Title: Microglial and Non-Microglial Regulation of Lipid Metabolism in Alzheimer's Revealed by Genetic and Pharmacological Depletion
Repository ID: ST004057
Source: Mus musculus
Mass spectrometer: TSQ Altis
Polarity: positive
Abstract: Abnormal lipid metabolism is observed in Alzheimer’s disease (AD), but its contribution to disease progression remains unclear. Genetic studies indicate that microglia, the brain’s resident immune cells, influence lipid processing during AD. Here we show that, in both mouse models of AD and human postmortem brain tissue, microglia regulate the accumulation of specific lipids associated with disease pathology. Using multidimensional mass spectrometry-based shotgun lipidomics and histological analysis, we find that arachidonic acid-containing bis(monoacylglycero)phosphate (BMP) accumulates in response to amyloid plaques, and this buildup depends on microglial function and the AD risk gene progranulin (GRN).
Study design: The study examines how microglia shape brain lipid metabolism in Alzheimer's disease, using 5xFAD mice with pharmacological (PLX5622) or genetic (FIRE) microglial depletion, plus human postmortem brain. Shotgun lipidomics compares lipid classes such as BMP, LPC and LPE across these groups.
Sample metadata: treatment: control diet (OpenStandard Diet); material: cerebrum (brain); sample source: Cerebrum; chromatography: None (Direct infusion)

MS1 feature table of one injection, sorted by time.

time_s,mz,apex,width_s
35,655.4,2.5e5,14
35,972.8,2.4e5,25
35,605.6,2.3e5,14
35,847.2,2.3e5,6
35,912.2,2.3e5,22
35,611.6,2.3e5,25
35,976.5,2.2e5,8
35,971.9,2.2e5,17
35,999.4,2.2e5,275
35,979.3,2.1e5,299
35,937.9,1.9e5,22
36,688.3,3.2e5,31
36,874.6,2.8e5,270
36,938.9,2.6e5,10
36,929.0,2.6e5,19
36,864.2,2.4e5,16
36,957.5,2.4e5,22
36,876.0,2.3e5,9
36,959.1,2.2e5,32
36,987.7,2.1e5,24
36,981.4,2.1e5,24
36,601.9,2.0e5,21
37,753.6,1.3e6,277
37,991.1,2.3e5,24
37,872.4,2.3e5,18
37,942.9,2.2e5,276
37,865.8,2.2e5,13
37,566.7,2.2e5,12
37,966.2,2.2e5,24
37,628.0,2.2e5,21
37,561.5,1.9e5,13
38,731.5,5.2e5,276
38,853.4,3.4e5,14
38,717.4,3.3e5,279
38,827.3,3.3e5,24
38,984.0,2.8e5,42
38,559.5,2.7e5,27
38,604.6,2.4e5,5
38,941.0,2.3e5,31
39,844.3,4.5e5,14
39,860.4,3.6e5,14
39,897.2,3.1e5,15
39,970.5,2.8e5,279
39,906.4,2.6e5,8
39,918.5,2.4e5,32
39,577.4,2.3e5,28
39,963.8,2.0e5,13
40,700.5,7.6e5,276
40,711.5,6.5e5,277
40,886.7,2.9e5,16
40,969.5,2.7e5,26
40,867.3,2.5e5,38
40,964.8,2.3e5,28
40,952.7,2.3e5,12
40,648.2,2.2e5,11
40,977.6,2.1e5,268
41,718.5,3.5e5,261
41,719.4,3.4e5,281
41,677.2,3.2e5,265
41,721.1,3.2e5,268
41,605.3,2.9e5,265
41,689.6,2.8e5,5
41,865.0,2.4e5,27
41,961.7,2.4e5,282
41,967.2,2.2e5,11
41,933.5,2.1e5,21
41,986.9,1.9e5,21
42,846.6,4.3e5,281
42,727.7,3.6e5,7
42,589.7,3.3e5,6
42,677.4,3.1e5,12
42,868.8,2.9e5,13
42,659.6,2.2e5,22
42,975.7,2.1e5,25
42,889.9,2.0e5,17
43,803.6,9.1e5,277
43,575.2,3.9e5,20
43,729.4,3.8e5,24
43,676.3,3.8e5,274
43,632.5,2.9e5,33
43,884.4,2.9e5,29
43,685.1,2.8e5,27
43,942.4,2.4e5,33
43,920.2,2.3e5,27
43,996.7,2.1e5,269
43,974.4,2.1e5,48
43,511.3,2.0e5,30
43,953.6,1.9e5,16
43,959.4,1.9e5,264
44,804.6,1.4e6,277
44,896.7,3.0e5,261
44,858.6,3.0e5,260
44,895.1,3.0e5,261
44,878.8,2.8e5,14
44,666.9,2.5e5,18
44,594.7,2.3e5,16
44,876.0,2.3e5,5
44,927.4,2.3e5,20
44,917.5,2.2e5,22
44,933.7,2.1e5,260
